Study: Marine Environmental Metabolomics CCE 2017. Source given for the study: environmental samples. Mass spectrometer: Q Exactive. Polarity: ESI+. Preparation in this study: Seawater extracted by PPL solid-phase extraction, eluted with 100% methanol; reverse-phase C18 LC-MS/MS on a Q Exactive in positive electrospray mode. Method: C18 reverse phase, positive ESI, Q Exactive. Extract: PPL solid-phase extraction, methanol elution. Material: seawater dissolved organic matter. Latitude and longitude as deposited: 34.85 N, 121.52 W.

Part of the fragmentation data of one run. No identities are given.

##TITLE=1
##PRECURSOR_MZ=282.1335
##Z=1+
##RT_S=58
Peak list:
(282.1339; 999)
(264.1253; 20)
(240.1231; 54)
(236.1283; 280)
(224.0921; 121)
(222.1120; 33)
(218.1187; 20)
(209.1177; 9)
(206.0816; 19)
(194.1178; 108)
(191.1067; 56)
(190.1231; 23)
(178.0865; 125)
(176.1077; 18)
(160.0758; 38)
(151.0757; 76)
(149.0964; 72)
(132.0810; 16)
(131.0857; 18)
(107.0857; 18)
(105.0698; 18)
(94.0652; 18)

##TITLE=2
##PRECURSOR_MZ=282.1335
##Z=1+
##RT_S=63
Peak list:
(282.1338; 999)
(264.1622; 12)
(264.1243; 29)
(264.0863; 29)
(240.1231; 66)
(236.1283; 239)
(224.0919; 106)
(222.1131; 22)
(218.1176; 41)
(194.1180; 100)
(191.1064; 42)
(190.1232; 12)
(178.0862; 105)
(176.1068; 14)
(160.0756; 29)
(151.0756; 90)
(149.0965; 80)
(136.0619; 31)
(132.0808; 10)
(105.0699; 27)
(94.0652; 10)
(80.0499; 14)

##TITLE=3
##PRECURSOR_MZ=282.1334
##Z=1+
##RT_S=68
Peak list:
(282.1340; 999)
(264.1621; 13)
(264.1251; 14)
(264.0879; 35)
(240.1230; 58)
(236.1285; 260)
(224.0918; 118)
(222.1129; 41)
(218.1183; 16)
(194.1180; 93)
(191.1068; 53)
(178.0863; 136)
(176.1075; 17)
(160.0760; 42)
(151.0755; 79)
(149.0961; 63)
(136.0623; 79)
(124.0755; 14)
(124.0393; 12)
(107.0855; 19)
(105.0700; 12)
(94.0653; 32)

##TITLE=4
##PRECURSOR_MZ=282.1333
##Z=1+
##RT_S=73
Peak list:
(282.1342; 999)
(264.1268; 20)
(264.0844; 14)
(240.1238; 45)
(236.1287; 281)
(224.0922; 122)
(222.1141; 18)
(218.1189; 15)
(194.1179; 90)
(191.1068; 56)
(178.0864; 130)
(164.0707; 18)
(160.0760; 41)
(151.0755; 77)
(150.0920; 17)
(150.0783; 19)
(149.0966; 57)
(147.0813; 15)
(136.0620; 62)
(132.0805; 18)
(131.0857; 17)
(124.0762; 16)

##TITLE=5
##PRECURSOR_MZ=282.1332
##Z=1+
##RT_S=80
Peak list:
(282.1344; 999)
(264.1641; 14)
(264.1246; 50)
(246.0758; 14)
(240.1233; 57)
(236.1282; 238)
(236.0913; 18)
(224.0923; 128)
(222.1132; 37)
(194.1178; 96)
(191.1070; 55)
(178.0868; 174)
(176.1084; 15)
(160.0761; 37)
(151.0757; 81)
(149.0964; 68)
(134.0971; 17)
(132.0807; 19)
(120.0809; 14)
(109.0654; 18)
(107.0860; 34)
(105.0701; 37)

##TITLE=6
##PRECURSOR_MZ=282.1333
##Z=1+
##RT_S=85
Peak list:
(282.1340; 999)
(264.1210; 60)
(264.0878; 40)
(246.1115; 15)
(240.1236; 62)
(236.1282; 292)
(224.0921; 132)
(222.1135; 42)
(218.1176; 35)
(206.0810; 14)
(194.1176; 100)
(191.1067; 45)
(178.0866; 149)
(176.1073; 17)
(164.0713; 15)
(160.0758; 45)
(151.0755; 85)
(149.0963; 89)
(132.0811; 17)
(131.0859; 14)
(105.0698; 49)
(94.0652; 15)

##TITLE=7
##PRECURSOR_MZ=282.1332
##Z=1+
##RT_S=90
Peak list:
(282.1339; 999)
(264.1205; 36)
(240.1231; 58)
(236.1284; 237)
(224.0920; 121)
(222.1130; 28)
(218.1180; 29)
(218.0827; 14)
(194.1177; 112)
(191.1067; 60)
(178.0866; 135)
(176.1069; 26)
(160.0759; 36)
(151.0754; 76)
(149.0963; 71)
(132.0810; 16)
(131.0860; 23)
(111.0808; 18)
(107.0856; 23)
(105.0701; 23)
(94.0653; 19)
(93.0700; 14)

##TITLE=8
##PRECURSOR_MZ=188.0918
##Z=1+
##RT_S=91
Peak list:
(188.0915; 141)
(170.0815; 78)
(170.0274; 23)
(156.0657; 381)
(152.0709; 10)
(146.0813; 763)
(142.0862; 42)
(142.0505; 38)
(129.0551; 44)
(128.0707; 999)
(126.0552; 54)
(124.0757; 19)
(114.0551; 387)
(111.0443; 94)
(110.0602; 35)
(98.0601; 31)
(96.0444; 136)
(86.0602; 167)
(84.0445; 81)
(83.0495; 42)
(82.0290; 35)

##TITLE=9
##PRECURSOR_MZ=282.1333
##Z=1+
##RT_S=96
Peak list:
(282.1337; 999)
(264.1206; 26)
(240.1233; 57)
(236.1285; 275)
(224.0921; 131)
(222.1128; 33)
(218.1177; 25)
(206.0811; 14)
(194.1178; 103)
(191.1067; 53)
(190.1228; 12)
(178.0865; 140)
(176.1068; 23)
(160.0760; 33)
(151.0756; 82)
(149.0964; 80)
(132.0809; 24)
(131.0857; 17)
(111.0808; 13)
(107.0859; 18)
(105.0700; 22)
(94.0652; 15)

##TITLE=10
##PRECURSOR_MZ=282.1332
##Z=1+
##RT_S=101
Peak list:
(282.1335; 999)
(264.1208; 21)
(240.1231; 59)
(236.1284; 296)
(224.0921; 133)
(222.1126; 33)
(218.1181; 25)
(194.1177; 107)
(191.1066; 54)
(190.1230; 15)
(178.0865; 140)
(176.1067; 21)
(172.0604; 14)
(160.0758; 35)
(151.0755; 83)
(149.0963; 74)
(132.0809; 21)
(131.0855; 16)
(111.0807; 16)
(107.0857; 19)
(105.0701; 24)
(94.0653; 20)

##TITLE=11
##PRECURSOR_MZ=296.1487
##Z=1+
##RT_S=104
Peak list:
(296.1490; 999)
(278.1411; 20)
(278.1023; 12)
(254.1388; 41)
(238.1076; 123)
(236.1287; 145)
(220.0972; 14)
(218.1187; 19)
(194.1185; 45)
(191.1066; 21)
(190.1230; 15)
(186.0768; 15)
(178.0863; 75)
(176.1071; 17)
(160.0758; 28)
(151.0754; 24)
(149.0961; 27)
(132.0811; 22)
(126.0552; 14)
(105.0698; 15)
(94.0652; 29)
(88.0395; 184)

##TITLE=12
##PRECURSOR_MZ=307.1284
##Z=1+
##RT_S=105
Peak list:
(307.1290; 999)
(290.1007; 12)
(289.1482; 20)
(289.1179; 227)
(289.0830; 16)
(271.1069; 26)
(263.1388; 25)
(261.1486; 11)
(261.1228; 38)
(261.0876; 13)
(245.1300; 44)
(243.1127; 12)
(229.0974; 12)
(218.1182; 9)
(215.1059; 10)
(191.1063; 9)
(187.1119; 10)
(173.0963; 10)
(171.1185; 9)
(127.0393; 9)
(119.0859; 12)
(105.0703; 10)

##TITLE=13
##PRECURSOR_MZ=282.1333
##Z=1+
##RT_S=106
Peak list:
(282.1335; 999)
(264.1231; 24)
(240.1231; 62)
(236.1284; 297)
(224.0921; 139)
(222.1127; 29)
(218.1178; 22)
(206.0811; 16)
(194.1178; 108)
(191.1068; 53)
(190.1230; 16)
(178.0865; 151)
(176.1073; 26)
(160.0759; 35)
(151.0756; 87)
(149.0964; 83)
(132.0809; 26)
(131.0856; 17)
(111.0806; 19)
(107.0856; 19)
(105.0701; 27)
(80.0497; 14)

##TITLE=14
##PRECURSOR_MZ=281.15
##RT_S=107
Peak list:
(281.1503; 999)
(264.1236; 10)
(264.0866; 23)
(263.1668; 8)
(263.1389; 227)
(263.1026; 67)
(245.1291; 218)
(245.0922; 10)
(235.1325; 10)
(235.1073; 25)
(219.1138; 10)
(192.1028; 11)
(175.1125; 10)
(175.0753; 11)
(147.1176; 9)
(136.0760; 27)
(133.1016; 9)
(123.0798; 44)
(122.0715; 9)
(119.0855; 18)
(107.0858; 10)
(91.0544; 9)

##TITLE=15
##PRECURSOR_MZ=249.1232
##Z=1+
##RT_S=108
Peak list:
(249.1238; 999)
(232.1333; 51)
(232.0970; 16)
(231.1362; 12)
(231.1141; 163)
(231.0766; 19)
(231.0409; 19)
(213.1039; 44)
(205.1336; 11)
(203.1207; 9)
(203.1047; 9)
(202.0863; 59)
(189.1284; 10)
(187.1234; 294)
(175.0758; 11)
(172.0996; 71)
(162.0913; 10)
(161.0964; 10)
(160.0760; 21)
(158.0968; 80)
(144.0810; 33)
(119.0859; 20)

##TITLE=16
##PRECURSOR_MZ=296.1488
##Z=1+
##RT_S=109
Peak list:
(296.1492; 999)
(278.1407; 16)
(278.1048; 17)
(254.1387; 47)
(238.1077; 119)
(236.1286; 126)
(218.1174; 21)
(194.1181; 45)
(191.1066; 20)
(190.1231; 16)
(178.0865; 61)
(176.1073; 18)
(160.0759; 31)
(151.0759; 20)
(149.0962; 20)
(136.0619; 12)
(132.0809; 26)
(126.0552; 13)
(111.0807; 13)
(94.0652; 26)
(88.0394; 207)
(80.0497; 11)

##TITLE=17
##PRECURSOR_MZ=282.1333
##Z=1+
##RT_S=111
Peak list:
(282.1335; 999)
(264.1215; 20)
(240.1232; 65)
(236.1283; 303)
(224.0921; 145)
(222.1128; 35)
(218.1181; 25)
(206.0813; 16)
(194.1177; 117)
(191.1068; 61)
(178.0864; 153)
(176.1072; 23)
(160.0759; 36)
(151.0756; 96)
(149.0963; 86)
(132.0809; 29)
(131.0857; 18)
(111.0805; 18)
(107.0857; 20)
(105.0700; 25)
(94.0653; 16)
(80.0497; 15)

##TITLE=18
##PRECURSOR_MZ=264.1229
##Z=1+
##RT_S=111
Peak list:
(264.1234; 999)
(247.1070; 7)
(246.1507; 19)
(246.1119; 147)
(246.0754; 8)
(236.1284; 22)
(228.1000; 8)
(222.1130; 9)
(219.1139; 10)
(218.1181; 46)
(204.1020; 21)
(202.1224; 9)
(200.1076; 22)
(196.0974; 46)
(178.0864; 7)
(174.0912; 7)
(162.0913; 8)
(160.1123; 28)
(150.1278; 9)
(128.0708; 7)
(126.0554; 9)
(96.0443; 8)

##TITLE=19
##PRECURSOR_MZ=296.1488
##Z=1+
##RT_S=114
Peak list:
(296.1494; 999)
(278.1398; 13)
(278.1044; 21)
(254.1385; 33)
(238.1076; 148)
(236.1284; 123)
(218.1182; 29)
(194.1177; 48)
(191.1064; 35)
(186.0766; 12)
(178.0865; 65)
(176.1072; 19)
(160.0757; 30)
(151.0756; 38)
(149.0963; 35)
(132.0807; 24)
(126.0551; 17)
(124.0753; 17)
(111.0806; 13)
(105.0698; 16)
(94.0652; 30)
(88.0395; 291)

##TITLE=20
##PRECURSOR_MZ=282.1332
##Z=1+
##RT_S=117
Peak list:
(282.1334; 999)
(264.1228; 20)
(240.1232; 66)
(236.1283; 310)
(224.0921; 145)
(222.1128; 32)
(218.1180; 24)
(206.0813; 16)
(194.1177; 115)
(191.1067; 59)
(190.1228; 15)
(178.0864; 159)
(176.1071; 24)
(160.0759; 37)
(151.0755; 92)
(149.0963; 88)
(132.0808; 25)
(131.0856; 17)
(111.0805; 16)
(107.0856; 20)
(105.0700; 28)
(94.0652; 16)

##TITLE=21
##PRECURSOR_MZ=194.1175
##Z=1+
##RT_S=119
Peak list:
(194.1177; 999)
(177.1030; 12)
(176.1071; 71)
(176.0708; 25)
(170.9734; 22)
(166.0862; 44)
(162.0913; 9)
(162.0551; 12)
(152.0706; 9)
(149.0793; 11)
(149.0598; 9)
(148.1120; 49)
(148.0761; 19)
(147.1168; 58)
(142.9785; 10)
(141.9706; 10)
(135.0441; 374)
(134.0962; 5)
(120.0807; 8)
(107.0492; 27)
(91.0542; 9)

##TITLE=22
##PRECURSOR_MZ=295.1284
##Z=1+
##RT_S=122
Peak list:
(295.1295; 999)
(278.0995; 65)
(277.1532; 56)
(277.1178; 258)
(277.0819; 68)
(260.0940; 23)
(259.1073; 64)
(251.1387; 22)
(250.1078; 22)
(249.1232; 49)
(235.1082; 43)
(233.1290; 55)
(233.0951; 30)
(232.0977; 55)
(231.1143; 44)
(189.0909; 23)
(179.0561; 22)
(161.0965; 43)
(159.0806; 34)
(140.0706; 38)
(138.0916; 60)
(105.0702; 23)

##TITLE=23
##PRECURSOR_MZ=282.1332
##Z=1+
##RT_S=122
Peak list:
(282.1337; 999)
(264.1192; 28)
(246.1329; 17)
(240.1232; 60)
(236.1284; 280)
(224.0921; 152)
(222.1126; 33)
(218.1182; 26)
(206.0811; 19)
(194.1178; 104)
(191.1068; 66)
(178.0864; 150)
(176.1070; 25)
(160.0758; 28)
(151.0756; 88)
(149.0964; 91)
(132.0808; 22)
(131.0858; 24)
(111.0805; 20)
(107.0857; 23)
(105.0699; 26)
(94.0652; 17)

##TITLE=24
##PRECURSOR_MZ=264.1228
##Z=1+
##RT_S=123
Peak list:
(264.1235; 999)
(247.1096; 7)
(246.1517; 19)
(246.1125; 156)
(246.0758; 7)
(228.1027; 26)
(222.1130; 18)
(220.1343; 22)
(219.1133; 9)
(218.1175; 70)
(218.0827; 8)
(214.1082; 16)
(204.1022; 15)
(203.0938; 17)
(202.1225; 7)
(200.1072; 9)
(196.0966; 7)
(190.0861; 7)
(160.1124; 23)
(150.1281; 16)
(126.0554; 16)
(111.0444; 9)

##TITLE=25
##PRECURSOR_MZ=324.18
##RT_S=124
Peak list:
(324.1807; 999)
(307.1299; 31)
(306.1717; 26)
(306.1381; 29)
(306.0998; 50)
(292.1370; 24)
(288.1256; 8)
(288.0881; 11)
(279.1342; 19)
(279.1026; 8)
(278.1041; 28)
(274.1269; 8)
(264.1600; 21)
(260.0896; 15)
(232.0969; 16)
(218.0817; 8)
(216.1030; 8)
(194.1183; 9)
(164.0704; 8)
(163.0618; 211)
(145.1015; 7)
(84.0809; 9)

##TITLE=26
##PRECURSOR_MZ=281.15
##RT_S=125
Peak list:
(281.1493; 999)
(264.1230; 19)
(264.0861; 8)
(263.1386; 218)
(263.1027; 35)
(245.1288; 280)
(237.1235; 10)
(236.0919; 10)
(235.1085; 11)
(221.1289; 9)
(221.0933; 22)
(219.1495; 8)
(219.1126; 11)
(218.0818; 10)
(217.1218; 10)
(207.1131; 9)
(193.1334; 10)
(162.0417; 22)
(136.0757; 14)
(136.0620; 26)
(119.0855; 8)

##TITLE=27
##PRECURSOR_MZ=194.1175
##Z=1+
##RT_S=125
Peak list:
(194.1180; 999)
(176.1071; 122)
(176.0708; 36)
(170.9731; 25)
(166.0860; 16)
(162.0916; 5)
(152.0714; 8)
(149.0712; 9)
(149.0600; 5)
(148.1123; 95)
(148.0759; 15)
(147.1173; 17)
(142.9783; 5)
(141.9709; 9)
(135.0442; 386)
(124.0507; 12)
(107.0490; 29)
(100.1123; 22)

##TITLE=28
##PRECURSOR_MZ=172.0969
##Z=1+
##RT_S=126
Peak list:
(172.0970; 999)
(154.0864; 320)
(148.9772; 209)
(131.0704; 41)
(130.9665; 77)
(130.0864; 32)
(128.0707; 18)
(125.9612; 67)
(113.0597; 575)
(112.0758; 90)
(110.0601; 100)
(107.9505; 39)
(104.0707; 19)
(98.0602; 82)
(96.0445; 747)
(95.0491; 67)
(89.9400; 25)
(87.0443; 36)
(86.0601; 20)
(85.0649; 127)
(84.0810; 21)
(83.0493; 25)

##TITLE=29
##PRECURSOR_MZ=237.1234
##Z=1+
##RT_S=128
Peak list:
(237.1240; 999)
(220.0968; 54)
(219.1135; 169)
(219.0773; 47)
(205.0971; 24)
(201.1031; 36)
(201.0659; 20)
(193.0978; 27)
(192.1020; 24)
(191.1065; 24)
(178.0866; 20)
(177.1036; 41)
(177.0901; 23)
(176.1069; 23)
(175.0869; 20)
(164.0704; 19)
(163.0758; 22)
(149.0956; 19)
(148.0760; 22)
(140.0709; 41)
(136.0759; 20)
(107.0855; 24)

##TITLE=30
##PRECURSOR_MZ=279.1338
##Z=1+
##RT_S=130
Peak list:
(279.1349; 999)
(262.1075; 52)
(261.1498; 14)
(261.1234; 204)
(261.0883; 69)
(251.1036; 12)
(247.1086; 24)
(243.1128; 32)
(235.1448; 23)
(235.1075; 21)
(234.1116; 22)
(233.1317; 40)
(233.0953; 16)
(217.1350; 28)
(217.0979; 21)
(216.1022; 28)
(173.0965; 19)
(163.0868; 25)
(149.0234; 26)
(136.0758; 91)
(116.0706; 91)
(100.0758; 12)

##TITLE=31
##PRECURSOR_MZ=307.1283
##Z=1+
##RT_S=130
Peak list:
(307.1293; 999)
(290.1035; 29)
(289.1521; 31)
(289.1179; 205)
(289.0808; 41)
(275.1028; 25)
(271.1069; 39)
(263.1389; 43)
(261.1249; 53)
(247.1074; 29)
(245.1290; 56)
(245.0924; 13)
(243.1114; 30)
(187.1111; 13)
(173.0955; 23)
(157.1009; 27)
(145.1011; 14)
(136.0759; 13)
(124.0759; 14)
(122.0714; 28)
(111.0441; 27)
(85.0287; 23)

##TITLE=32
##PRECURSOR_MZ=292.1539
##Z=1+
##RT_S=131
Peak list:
(292.1547; 999)
(275.1397; 12)
(274.1439; 186)
(274.1103; 19)
(256.1331; 18)
(246.1499; 14)
(246.1135; 13)
(232.1323; 6)
(228.1392; 19)
(228.1036; 6)
(221.0923; 11)
(191.0712; 6)
(175.0870; 13)
(162.0911; 10)
(119.0857; 14)
(110.0964; 36)
(110.0598; 6)
(96.0808; 70)
(84.0809; 5)
(83.0732; 12)

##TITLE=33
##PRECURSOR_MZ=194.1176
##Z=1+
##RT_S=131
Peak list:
(194.1173; 999)
(176.1429; 6)
(176.1072; 131)
(176.0701; 21)
(170.9728; 20)
(166.0859; 21)
(162.0911; 18)
(152.0702; 6)
(149.0710; 9)
(149.0594; 18)
(148.1120; 50)
(148.0751; 14)
(142.9778; 12)
(141.9698; 10)
(135.0441; 350)
(134.0964; 10)
(124.0505; 23)
(120.0807; 5)
(107.0493; 28)
(80.0496; 11)

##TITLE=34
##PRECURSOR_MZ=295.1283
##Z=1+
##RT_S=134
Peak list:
(295.1290; 999)
(278.1029; 42)
(277.1544; 43)
(277.1178; 335)
(277.0806; 45)
(263.1024; 43)
(259.1061; 63)
(251.1395; 35)
(250.1083; 33)
(249.1232; 80)
(235.1083; 44)
(234.1127; 38)
(233.1295; 72)
(232.0969; 40)
(231.1129; 59)
(195.0776; 28)
(175.0747; 25)
(161.0962; 35)
(147.0806; 32)
(145.1015; 28)
(124.0757; 31)
(123.0808; 30)

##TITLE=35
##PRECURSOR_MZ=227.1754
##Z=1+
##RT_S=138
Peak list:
(227.1756; 999)
(210.1490; 6)
(209.1650; 230)
(181.0853; 6)
(167.0701; 6)
(163.0752; 7)
(139.0752; 5)
(135.0801; 6)
(124.0756; 5)
(115.0754; 14)
(114.0914; 147)
(113.1074; 40)
(107.0855; 6)
(97.0647; 10)
(96.0808; 207)
(93.0699; 5)
(79.0544; 21)

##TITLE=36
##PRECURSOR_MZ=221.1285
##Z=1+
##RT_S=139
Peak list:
(221.1288; 999)
(204.1018; 17)
(203.1185; 280)
(203.0835; 35)
(203.0441; 15)
(193.1344; 31)
(193.0971; 16)
(193.0611; 25)
(188.0938; 14)
(177.0657; 16)
(176.1072; 26)
(175.1235; 102)
(175.0748; 20)
(164.0945; 22)
(163.0867; 15)
(161.0961; 26)
(147.1167; 14)
(147.0804; 19)
(146.0841; 36)
(136.0617; 22)
(133.1010; 16)
(119.0854; 20)

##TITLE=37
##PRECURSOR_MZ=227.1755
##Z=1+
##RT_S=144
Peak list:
(227.1756; 999)
(209.1650; 212)
(115.0755; 11)
(114.0914; 135)
(113.1073; 37)
(97.0649; 9)
(96.0808; 179)
(79.0544; 19)

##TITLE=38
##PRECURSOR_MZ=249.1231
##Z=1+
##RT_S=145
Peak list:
(249.1237; 999)
(232.0975; 11)
(231.1494; 705)
(231.1151; 162)
(231.0807; 36)
(231.0420; 28)
(217.0979; 15)
(214.1228; 57)
(205.1339; 39)
(204.1020; 14)
(203.1544; 14)
(203.1196; 54)
(203.0826; 12)
(202.1222; 19)
(189.1027; 18)
(188.1449; 22)
(188.0943; 12)
(186.1277; 13)
(176.1067; 15)
(138.0913; 15)
(127.0754; 152)
(112.0755; 12)

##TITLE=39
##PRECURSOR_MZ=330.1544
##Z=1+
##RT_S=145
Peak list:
(330.1524; 412)
(312.1436; 999)
(294.1330; 504)
(276.1227; 174)
(266.1385; 771)
(248.1281; 754)
(230.1177; 179)
(220.1334; 209)
(203.1067; 102)
(202.1226; 287)
(200.0917; 208)
(192.1017; 68)
(175.1120; 65)
(161.0961; 57)
(152.0707; 106)
(148.0605; 75)
(121.1012; 70)
(119.0856; 62)
(112.0393; 63)
(108.0808; 56)
(107.0856; 80)
(95.0855; 64)

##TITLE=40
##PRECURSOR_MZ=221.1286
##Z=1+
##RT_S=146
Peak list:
(221.1288; 999)
(204.1024; 13)
(203.1183; 187)
(203.0847; 26)
(203.0450; 13)
(193.1343; 28)
(193.0978; 12)
(193.0614; 20)
(177.1393; 14)
(177.1020; 38)
(176.1074; 12)
(175.1241; 44)
(175.1111; 13)
(175.0748; 19)
(164.0947; 30)
(163.0865; 15)
(161.0961; 17)
(154.0501; 12)
(147.0802; 14)
(138.0786; 12)
(107.0854; 12)
(105.0698; 14)

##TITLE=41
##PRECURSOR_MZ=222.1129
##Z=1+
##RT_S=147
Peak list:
(222.1128; 999)
(204.1394; 29)
(204.1022; 699)
(204.0645; 42)
(194.1176; 23)
(194.0806; 22)
(189.0786; 11)
(178.1590; 20)
(178.1227; 45)
(176.1413; 13)
(176.1071; 484)
(176.0708; 18)
(164.1437; 19)
(163.0389; 17)
(162.0912; 19)
(161.0840; 74)
(160.0760; 24)
(148.0758; 25)
(147.0681; 86)
(135.0440; 32)
(119.0493; 30)
(91.0543; 18)

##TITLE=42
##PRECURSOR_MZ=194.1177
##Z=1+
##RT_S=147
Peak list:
(194.1179; 999)
(181.0733; 25)
(176.1435; 12)
(176.1070; 104)
(176.0704; 48)
(170.9735; 18)
(166.1228; 13)
(166.0856; 25)
(162.0916; 119)
(152.1071; 11)
(152.0703; 9)
(149.0600; 18)
(148.1119; 20)
(148.0757; 13)
(135.0442; 376)
(134.0966; 35)
(134.0602; 14)
(124.0509; 6)
(120.0807; 13)
(110.0600; 6)
(107.0495; 20)
(106.0652; 17)

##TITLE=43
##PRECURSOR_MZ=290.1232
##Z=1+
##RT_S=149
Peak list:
(273.1239; 19)
(272.1317; 29)
(272.0746; 64)
(246.1490; 14)
(244.1343; 28)
(186.0763; 112)
(168.0657; 150)
(144.0657; 220)
(138.0551; 999)
(126.0551; 183)
(109.0285; 25)
(98.0602; 65)
(97.0285; 19)
(96.0445; 49)
(84.0447; 39)
(81.0336; 17)

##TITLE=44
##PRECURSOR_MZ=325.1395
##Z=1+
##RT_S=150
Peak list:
(325.1399; 999)
(308.1131; 104)
(307.1282; 452)
(307.0907; 111)
(293.1138; 54)
(290.1026; 59)
(289.1171; 133)
(280.1157; 69)
(279.1338; 272)
(279.0962; 56)
(265.1183; 85)
(262.1068; 89)
(261.1260; 82)
(261.0772; 57)
(221.1299; 66)
(218.1183; 79)
(215.0704; 56)
(201.0905; 59)
(189.0914; 54)
(187.0755; 57)
(140.0704; 84)
(124.0760; 56)

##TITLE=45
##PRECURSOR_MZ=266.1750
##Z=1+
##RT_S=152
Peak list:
(266.1761; 999)
(249.1253; 22)
(248.1671; 21)
(248.1292; 94)
(248.0926; 133)
(234.1122; 22)
(234.0762; 14)
(230.0809; 21)
(222.1324; 21)
(221.1291; 15)
(220.1320; 24)
(220.0971; 50)
(206.1188; 19)
(206.0822; 15)
(204.1019; 21)
(202.1237; 13)
(202.0864; 42)
(198.1124; 33)
(180.1390; 14)
(176.1076; 13)
(174.0916; 28)
(160.0759; 12)

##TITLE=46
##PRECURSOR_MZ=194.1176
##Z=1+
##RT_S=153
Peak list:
(194.1181; 999)
(181.0733; 43)
(181.0624; 7)
(176.1073; 50)
(176.0705; 59)
(170.9734; 17)
(166.1234; 11)
(166.0860; 18)
(162.0915; 141)
(162.0553; 6)
(150.0913; 10)
(149.0601; 19)
(148.1117; 6)
(148.0757; 16)
(136.0761; 14)
(135.0442; 312)
(134.0965; 35)
(120.0810; 6)
(112.1120; 6)
(107.0493; 16)
(86.0967; 15)
(84.0811; 5)

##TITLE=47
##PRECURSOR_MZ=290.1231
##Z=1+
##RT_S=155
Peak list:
(272.1311; 15)
(246.1123; 12)
(186.0765; 112)
(168.0658; 181)
(144.0658; 222)
(138.0552; 999)
(127.0392; 18)
(126.0551; 165)
(109.0285; 28)
(98.0602; 64)
(97.0286; 20)
(96.0445; 58)
(84.0446; 45)
(81.0339; 16)

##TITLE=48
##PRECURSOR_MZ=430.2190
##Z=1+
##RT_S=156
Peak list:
(430.2215; 999)
(412.1209; 23)
(395.1369; 55)
(395.0987; 59)
(377.1269; 59)
(377.0854; 21)
(359.1192; 20)
(351.1599; 44)
(349.1396; 259)
(349.0948; 33)
(348.1148; 24)
(334.1191; 55)
(331.1197; 22)
(320.1628; 53)
(291.1341; 157)
(289.1195; 51)
(275.1039; 61)
(231.1132; 17)
(172.0970; 771)
(114.0918; 18)
(112.0761; 20)
(86.0967; 17)

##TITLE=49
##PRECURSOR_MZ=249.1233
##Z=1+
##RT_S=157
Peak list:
(249.1237; 999)
(232.0974; 12)
(231.1495; 26)
(231.1135; 148)
(231.0794; 35)
(221.1288; 11)
(217.0979; 23)
(213.0667; 10)
(205.1346; 10)
(204.1025; 18)
(203.1181; 32)
(203.0839; 7)
(189.1040; 21)
(187.0872; 10)
(178.1061; 12)
(175.1114; 10)
(161.0962; 9)
(161.0794; 24)
(160.0755; 13)
(147.0808; 10)
(127.0755; 74)
(105.0701; 6)

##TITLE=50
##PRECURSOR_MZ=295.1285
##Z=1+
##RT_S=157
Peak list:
(295.1292; 999)
(278.1023; 68)
(277.1544; 170)
(277.1181; 423)
(277.0797; 48)
(263.1023; 50)
(260.0919; 48)
(250.1077; 55)
(249.1235; 193)
(235.1082; 49)
(233.1296; 86)
(232.0965; 63)
(231.1130; 87)
(204.1024; 49)
(203.1068; 45)
(189.0898; 78)
(166.0860; 99)
(161.0964; 55)
(145.1015; 53)
(136.0761; 62)
(120.0808; 107)
(86.0966; 351)

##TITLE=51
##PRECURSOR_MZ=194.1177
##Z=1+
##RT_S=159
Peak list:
(194.1179; 999)
(181.0719; 11)
(176.1425; 9)
(176.1066; 53)
(176.0702; 27)
(170.9731; 11)
(166.0866; 16)
(162.0914; 60)
(162.0550; 9)
(161.1289; 25)
(149.0600; 9)
(148.1118; 11)
(148.0757; 13)
(144.1021; 33)
(137.0834; 6)
(136.0759; 29)
(135.0442; 284)
(134.0964; 13)
(129.1023; 10)
(107.0494; 18)
(86.0966; 75)
(84.0810; 21)

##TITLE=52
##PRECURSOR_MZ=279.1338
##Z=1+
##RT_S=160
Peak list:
(279.1353; 999)
(262.1436; 48)
(262.1075; 24)
(261.1234; 218)
(261.0872; 46)
(247.1080; 47)
(243.1126; 17)
(235.1449; 19)
(234.1128; 17)
(233.1318; 41)
(233.0930; 14)
(230.1175; 16)
(219.1142; 17)
(217.1347; 59)
(202.1233; 32)
(191.0822; 15)
(190.1231; 14)
(173.0964; 19)
(165.1136; 16)
(163.0868; 182)
(159.0807; 14)
(122.0716; 17)

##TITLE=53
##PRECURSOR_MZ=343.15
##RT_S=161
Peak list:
(325.1425; 423)
(325.0955; 262)
(307.1206; 311)
(299.1599; 999)
(297.0967; 217)
(279.0884; 285)
(261.1120; 285)
(261.0760; 318)
(253.1543; 695)
(251.0922; 248)
(243.1016; 253)
(233.0804; 362)
(208.0291; 278)
(193.0865; 213)
(191.0702; 263)
(189.0913; 256)
(177.0909; 216)
(175.0755; 233)
(173.0963; 255)
(169.0615; 457)
(165.1387; 208)
(145.1016; 238)

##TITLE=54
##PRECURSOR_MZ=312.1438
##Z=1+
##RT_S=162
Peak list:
(312.1445; 999)
(294.1703; 122)
(294.1337; 681)
(294.0975; 322)
(276.1231; 229)
(276.0876; 114)
(266.1390; 590)
(266.1031; 114)
(248.1281; 729)
(248.0905; 108)
(238.1079; 108)
(230.1173; 169)
(220.1333; 206)
(220.0801; 156)
(203.1067; 112)
(202.1231; 226)
(198.0765; 96)
(198.0399; 87)
(192.0879; 140)
(152.0711; 119)
(123.0804; 107)
(95.0859; 98)

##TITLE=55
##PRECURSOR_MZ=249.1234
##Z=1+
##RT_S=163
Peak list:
(249.1238; 821)
(232.0970; 89)
(231.1508; 27)
(231.1132; 999)
(231.0400; 12)
(216.0899; 71)
(214.0872; 57)
(204.1026; 17)
(203.1193; 84)
(188.0943; 35)
(188.0708; 12)
(186.0912; 13)
(178.1059; 30)
(172.0759; 41)
(168.0812; 19)
(162.0917; 13)
(161.0800; 55)
(160.0959; 13)
(160.0762; 37)
(158.0970; 41)
(144.0809; 36)
(127.0755; 16)

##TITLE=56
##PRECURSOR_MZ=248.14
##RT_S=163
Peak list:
(248.1385; 465)
(231.1132; 43)
(230.1551; 17)
(230.1294; 68)
(230.0814; 28)
(219.1131; 134)
(201.1024; 122)
(177.1024; 509)
(160.0759; 999)
(159.0919; 244)
(132.0807; 32)

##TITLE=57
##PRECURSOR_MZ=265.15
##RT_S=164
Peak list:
(248.1289; 53)
(248.0922; 190)
(247.1443; 212)
(247.1080; 999)
(247.0686; 34)
(234.0755; 68)
(233.1286; 34)
(233.0923; 46)
(230.0827; 41)
(229.0977; 592)
(221.1288; 238)
(220.1326; 38)
(220.0948; 42)
(219.1134; 70)
(205.0981; 32)
(203.1192; 61)
(201.1052; 51)
(192.1019; 33)
(188.0928; 49)
(176.1075; 39)
(159.0805; 36)
(124.0760; 33)

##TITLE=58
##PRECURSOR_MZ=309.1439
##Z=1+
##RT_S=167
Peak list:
(309.1446; 999)
(292.1182; 110)
(292.0822; 38)
(291.1335; 304)
(291.0970; 108)
(277.1189; 57)
(277.0814; 33)
(274.1071; 40)
(273.1228; 116)
(265.1549; 58)
(264.1232; 39)
(263.1383; 70)
(263.1009; 44)
(247.1443; 60)
(246.1133; 50)
(217.0846; 43)
(203.1054; 45)
(190.0861; 37)
(173.0956; 36)
(161.0967; 35)
(124.0755; 43)
(120.0811; 42)

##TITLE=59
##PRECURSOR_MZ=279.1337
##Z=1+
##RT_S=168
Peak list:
(279.1357; 999)
(262.1435; 21)
(262.1080; 55)
(261.1614; 33)
(261.1235; 264)
(261.0876; 36)
(247.1064; 30)
(243.1154; 43)
(235.1436; 41)
(234.1125; 32)
(233.1284; 50)
(233.0920; 20)
(217.1349; 29)
(217.0974; 20)
(216.1027; 27)
(187.0758; 22)
(165.1139; 22)
(145.1018; 22)
(137.0963; 23)
(124.0761; 24)
(122.0714; 26)
(119.0859; 21)

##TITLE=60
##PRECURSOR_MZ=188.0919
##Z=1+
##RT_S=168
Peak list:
(188.0918; 94)
(170.0817; 39)
(156.0658; 413)
(146.0814; 849)
(142.0865; 103)
(142.0502; 43)
(132.0656; 16)
(129.0547; 32)
(128.0708; 999)
(124.0393; 10)
(114.0551; 440)
(100.0758; 11)
(100.0393; 16)
(98.0603; 29)
(96.0445; 157)
(86.0602; 180)
(82.0290; 47)
